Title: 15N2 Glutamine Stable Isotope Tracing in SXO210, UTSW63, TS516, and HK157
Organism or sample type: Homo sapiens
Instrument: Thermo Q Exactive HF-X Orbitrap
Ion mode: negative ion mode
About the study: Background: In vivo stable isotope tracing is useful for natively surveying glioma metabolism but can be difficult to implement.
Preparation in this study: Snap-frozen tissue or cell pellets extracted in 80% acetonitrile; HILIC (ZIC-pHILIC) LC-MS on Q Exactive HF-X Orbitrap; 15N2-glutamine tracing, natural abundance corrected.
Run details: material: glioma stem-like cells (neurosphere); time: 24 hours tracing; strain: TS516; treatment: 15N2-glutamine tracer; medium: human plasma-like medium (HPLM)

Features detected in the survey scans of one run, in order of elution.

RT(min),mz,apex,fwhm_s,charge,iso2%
8.81,179.101,3.2e5,6,-,-
8.81,239.082,1.6e5,6,-,-
8.81,229.012,1.5e5,8,-,-
8.81,337.042,1.1e5,8,-,-
8.81,534.053,9.4e4,6,-,-
8.81,151.061,8.9e4,47,-,-
8.81,480.059,8.8e4,5,-,-
8.81,88.056,7.6e4,9,-,-
8.81,309.973,7.3e4,7,-,-
8.81,269.955,6.0e4,8,-,-
8.81,239.059,5.9e4,32,-,-
8.81,374.997,5.7e4,7,-,-
8.81,137.024,5.2e4,16,-,-
8.83,196.022,9.9e5,8,1,-
8.83,115.003,7.5e5,9,-,-
8.83,112.040,6.7e5,10,-,-
8.83,293.999,4.1e5,8,-,-
8.83,211.996,3.5e5,8,-,-
8.83,387.044,3.4e5,6,-,-
8.83,431.008,2.3e5,6,-,-
8.83,512.071,1.9e5,5,-,-
8.83,231.999,1.4e5,7,-,-
8.83,89.044,1.3e5,8,-,-
8.83,446.982,1.2e5,7,-,-
8.83,558.064,1.1e5,10,-,-
8.83,337.023,9.8e4,9,-,-
8.83,315.981,8.8e4,8,-,-
8.83,550.027,8.3e4,6,-,-
8.83,253.981,6.7e4,7,-,-
8.83,88.025,6.6e4,10,-,-
8.83,123.009,5.9e4,10,-,-
8.83,385.111,5.5e4,37,-,-
8.83,300.892,5.3e4,16,-,-
8.84,175.038,3.9e5,10,-,-
8.84,393.053,3.4e5,6,-,-
8.84,409.026,2.4e5,6,-,-
8.84,415.034,2.0e5,6,-,-
8.84,256.044,1.9e5,8,-,-
8.84,542.040,1.1e5,6,-,-
8.84,418.090,9.0e4,7,-,-
8.84,171.139,8.2e4,63,-,-
8.84,558.014,8.2e4,6,-,-
8.84,349.088,7.6e4,7,-,-
8.84,158.989,5.9e4,14,-,-
8.84,212.075,5.5e4,16,-,-
8.84,639.077,5.1e4,7,-,-
8.84,278.014,5.0e4,5,-,-
8.84,117.056,4.6e4,17,-,-
8.84,185.082,4.3e4,17,-,-
8.86,174.045,9.7e5,9,-,-
8.86,87.045,6.5e5,92,-,-
8.86,261.109,2.4e5,10,-,-
8.86,520.058,2.4e5,6,-,-
8.86,224.851,1.5e5,15,-,-
8.86,536.032,1.5e5,6,-,-
8.86,462.054,9.9e4,6,-,-
8.86,243.098,8.2e4,8,-,-
8.86,478.028,7.5e4,7,-,-
8.86,330.033,7.2e4,21,-,-
8.86,130.023,6.5e4,14,-,-
8.86,440.072,5.6e4,8,-,-
8.86,661.060,5.3e4,6,-,-
8.88,131.035,8.6e5,8,-,-
8.88,360.984,2.1e5,10,-,-
8.88,647.064,1.1e5,7,-,-
8.88,567.078,9.9e4,7,-,-
8.88,138.019,8.6e4,9,-,-
8.88,273.966,7.1e4,8,-,-
8.88,405.031,6.8e4,13,-,-
8.88,302.004,5.6e4,7,-,-
8.88,168.043,4.4e4,13,-,-
8.90,243.042,8.6e5,12,1,7
8.90,259.016,3.9e5,10,-,-
8.90,345.010,3.5e5,10,-,-
8.90,427.013,1.3e5,9,-,-
8.90,273.038,1.1e5,9,-,-
8.90,134.028,8.9e4,13,-,-
8.90,324.025,8.8e4,8,-,-
8.90,380.987,5.8e4,7,-,-
8.90,142.996,5.6e4,19,-,-
8.90,315.031,4.7e4,10,-,-
8.92,283.034,8.8e4,10,-,-
8.92,442.987,8.0e4,9,-,-
8.92,344.032,5.8e4,13,-,-
8.92,303.536,5.6e4,10,-,-
8.94,167.997,7.4e5,8,-,-
8.94,382.550,1.7e5,12,-,-
8.94,467.035,1.6e5,8,-,-
8.94,168.948,1.0e5,63,-,-
8.94,314.936,1.0e5,21,-,-
8.94,483.009,8.6e4,8,-,-
8.94,322.920,8.5e4,9,-,-
8.94,323.037,6.9e4,13,-,-
8.94,382.995,6.9e4,8,-,-
8.94,325.045,6.2e4,9,-,-
8.94,72.009,5.4e4,14,-,-
8.94,119.010,5.1e4,68,-,-
8.94,182.021,5.0e4,16,-,-
8.94,341.019,4.8e4,13,-,-
8.96,356.992,5.3e5,8,1,-
